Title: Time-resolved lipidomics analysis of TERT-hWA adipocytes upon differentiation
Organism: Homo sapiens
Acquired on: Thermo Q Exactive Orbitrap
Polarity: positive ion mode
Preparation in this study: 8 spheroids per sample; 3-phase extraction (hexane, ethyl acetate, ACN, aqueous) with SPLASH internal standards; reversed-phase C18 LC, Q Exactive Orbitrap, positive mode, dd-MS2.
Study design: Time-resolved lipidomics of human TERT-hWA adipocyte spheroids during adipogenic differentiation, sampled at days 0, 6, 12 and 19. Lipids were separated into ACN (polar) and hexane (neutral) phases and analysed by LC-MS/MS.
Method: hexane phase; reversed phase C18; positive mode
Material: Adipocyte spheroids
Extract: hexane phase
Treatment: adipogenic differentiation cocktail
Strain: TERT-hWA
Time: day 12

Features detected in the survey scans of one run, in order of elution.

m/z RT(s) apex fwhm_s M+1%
304.300 295 2.4e4 32 -
306.264 295 2.3e4 24 -
297.279 295 1.9e4 19 -
384.348 298 1.2e5 124 -
744.583 298 3.5e4 38 -
358.251 300 2.4e5 483 -
519.371 300 6.3e4 13 -
384.384 300 4.3e4 73 -
466.411 300 4.1e4 121 -
488.374 300 3.6e4 16 -
425.305 303 1.5e5 14 -
927.502 303 5.7e4 46 -
465.298 303 4.2e4 13 -
700.558 303 3.8e4 38 -
906.573 303 3.3e4 38 -
303.232 303 2.5e4 19 -
377.269 306 1.6e5 14 -
406.329 306 1.4e5 99 27
399.251 306 8.9e4 24 -
703.508 306 4.1e4 56 -
656.531 306 4.1e4 27 -
413.304 306 2.9e4 11 -
265.180 306 2.9e4 27 -
411.290 308 2.7e5 8 -
451.282 308 1.7e5 8 -
421.274 308 1.3e5 11 -
681.495 308 7.5e4 22 59
365.266 308 5.0e4 14 -
444.323 308 4.8e4 65 -
406.352 308 4.1e4 121 -
399.266 308 3.5e4 24 -
375.067 308 3.2e4 49 -
418.810 308 3.0e4 75 -
911.528 308 2.8e4 30 -
343.285 308 2.7e4 19 -
630.804 308 2.5e4 27 -
317.305 311 3.9e5 22 22
362.363 311 2.5e5 22 23
339.287 311 9.0e4 24 -
659.482 311 5.8e4 27 75
436.367 311 5.0e4 27 -
498.828 311 3.4e4 166 -
684.804 311 2.5e4 32 -
552.353 311 2.5e4 16 -
285.243 311 2.3e4 40 -
572.432 314 2.7e5 8 -
656.227 314 1.4e5 16 58
637.469 314 6.8e4 38 102
379.282 314 4.3e4 65 -
340.394 314 4.1e4 87 -
357.300 314 3.9e4 32 -
403.362 314 3.4e4 19 -
300.254 314 3.0e4 91 -
302.233 314 2.9e4 78 -
552.788 314 2.6e4 48 -
278.269 314 2.3e4 59 -
370.128 317 2.8e4 27 -
384.208 317 2.6e4 16 -
674.775 317 2.4e4 32 -
593.442 319 8.5e4 54 76
568.479 319 4.9e4 16 -
422.304 319 2.7e4 27 -
330.264 319 2.7e4 62 -
611.371 322 3.9e5 8 -
444.348 322 3.7e5 8 -
399.290 322 3.6e5 8 -
329.353 322 8.3e4 11 -
615.456 322 7.7e4 27 72
659.450 322 6.1e4 22 -
362.327 322 4.4e4 102 -
464.395 322 3.3e4 32 -
318.228 322 3.2e4 97 -
309.204 322 2.9e4 83 -
458.786 322 2.4e4 38 -
310.310 325 1.9e5 14 -
413.304 325 1.3e5 16 -
328.321 325 9.2e4 30 -
571.429 325 9.2e4 27 59
524.452 325 6.6e4 22 -
682.525 325 4.8e4 11 -
336.129 325 4.5e4 137 -
272.945 325 3.3e4 89 -
267.158 325 2.8e4 38 -
299.258 325 2.4e4 22 -
549.416 327 1.0e5 43 52
358.854 327 8.8e4 531 -
654.494 327 5.1e4 16 -
492.885 327 3.9e4 188 -
261.110 327 3.2e4 41 -
375.347 330 8.1e4 16 -
530.443 330 4.3e4 14 -
281.173 330 3.6e4 97 -
450.358 333 3.3e5 35 32
798.588 333 3.1e5 8 -
392.374 333 2.2e5 22 25
473.323 333 1.7e5 16 -
478.353 333 1.4e5 16 -
290.867 333 1.1e5 512 -
481.255 333 1.1e5 11 -
552.353 333 1.0e5 11 -
